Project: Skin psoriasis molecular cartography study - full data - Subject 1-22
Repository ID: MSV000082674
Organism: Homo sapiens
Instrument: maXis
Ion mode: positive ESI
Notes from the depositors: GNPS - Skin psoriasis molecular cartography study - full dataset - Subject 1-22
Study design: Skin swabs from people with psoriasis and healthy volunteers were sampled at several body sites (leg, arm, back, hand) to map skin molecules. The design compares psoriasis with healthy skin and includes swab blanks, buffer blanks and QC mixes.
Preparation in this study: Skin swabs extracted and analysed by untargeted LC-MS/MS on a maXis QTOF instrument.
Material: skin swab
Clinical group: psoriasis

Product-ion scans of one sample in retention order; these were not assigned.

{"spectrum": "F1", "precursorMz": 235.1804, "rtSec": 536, "msms": [[195.0849,505],[193.1130,1000],[192.9005,316],[105.0087,568],[86.0982,737]]}

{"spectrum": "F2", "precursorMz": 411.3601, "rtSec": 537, "msms": [[411.3654,1000],[409.0933,62],[395.3770,86],[393.3460,16],[391.3012,41],[376.2896,50],[351.1740,33],[331.2973,34],[311.2594,34],[299.2701,43],[293.2809,71],[271.2289,25],[271.2038,50],[260.2286,46],[243.2107,36],[199.1682,32],[197.1158,36],[184.8893,41],[143.0847,37]]}

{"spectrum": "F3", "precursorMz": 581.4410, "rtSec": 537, "msms": [[581.4415,1000],[579.5506,20],[579.4298,33],[579.3657,40],[578.4584,18],[561.5235,24],[422.3728,10],[421.3967,28],[394.2321,24],[379.2094,26],[341.3213,20],[327.2010,23],[324.3106,34],[310.1384,35],[309.3258,28],[308.3087,26],[299.3076,20],[299.1660,64],[295.1917,27],[282.2892,45],[281.1805,36],[281.1241,14],[280.2696,26],[267.1970,54],[253.1341,43],[251.1834,35],[209.0697,70],[203.9616,26],[197.0863,50],[172.0698,35],[159.1146,25],[139.0698,34],[115.0740,29]]}

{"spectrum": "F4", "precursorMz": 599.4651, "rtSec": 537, "msms": [[413.3669,67],[412.3621,267],[411.3612,1000],[318.1752,71],[317.1728,122],[315.1556,27],[295.1846,40]]}

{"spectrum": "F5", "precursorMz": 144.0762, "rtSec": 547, "msms": [[121.9668,1000],[104.0432,127],[101.0703,171]]}

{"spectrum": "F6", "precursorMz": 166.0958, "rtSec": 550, "msms": [[166.0966,1000],[124.0859,230]]}

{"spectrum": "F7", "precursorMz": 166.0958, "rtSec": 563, "msms": [[166.0967,1000],[124.0852,269]]}

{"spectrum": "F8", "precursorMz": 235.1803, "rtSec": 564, "msms": [[235.1825,1000],[216.0337,78],[168.0433,116],[123.0728,141],[86.0998,204]]}

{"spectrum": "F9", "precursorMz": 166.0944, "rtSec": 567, "msms": [[166.0962,1000],[148.0820,14],[125.0896,21],[124.0876,198],[123.0960,16],[110.0616,34]]}

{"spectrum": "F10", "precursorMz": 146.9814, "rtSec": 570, "msms": [[146.9801,729],[123.9641,1000],[104.0457,694]]}

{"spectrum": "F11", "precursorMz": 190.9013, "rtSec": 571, "msms": [[190.8991,422],[147.0082,958],[130.0197,690],[125.0689,789],[87.9796,1000],[84.0472,859]]}

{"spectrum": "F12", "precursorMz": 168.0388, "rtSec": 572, "msms": [[152.0047,969],[151.0135,799],[150.0818,277],[127.0558,738],[126.1015,1000],[126.0799,784],[125.0872,461],[125.0726,661],[109.0903,446],[108.9959,953]]}

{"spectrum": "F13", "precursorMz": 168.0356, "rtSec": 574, "msms": [[168.0393,571],[166.0952,204],[151.0123,1000],[149.0242,241],[126.0764,167],[125.0894,633],[121.0812,304],[108.9982,204]]}
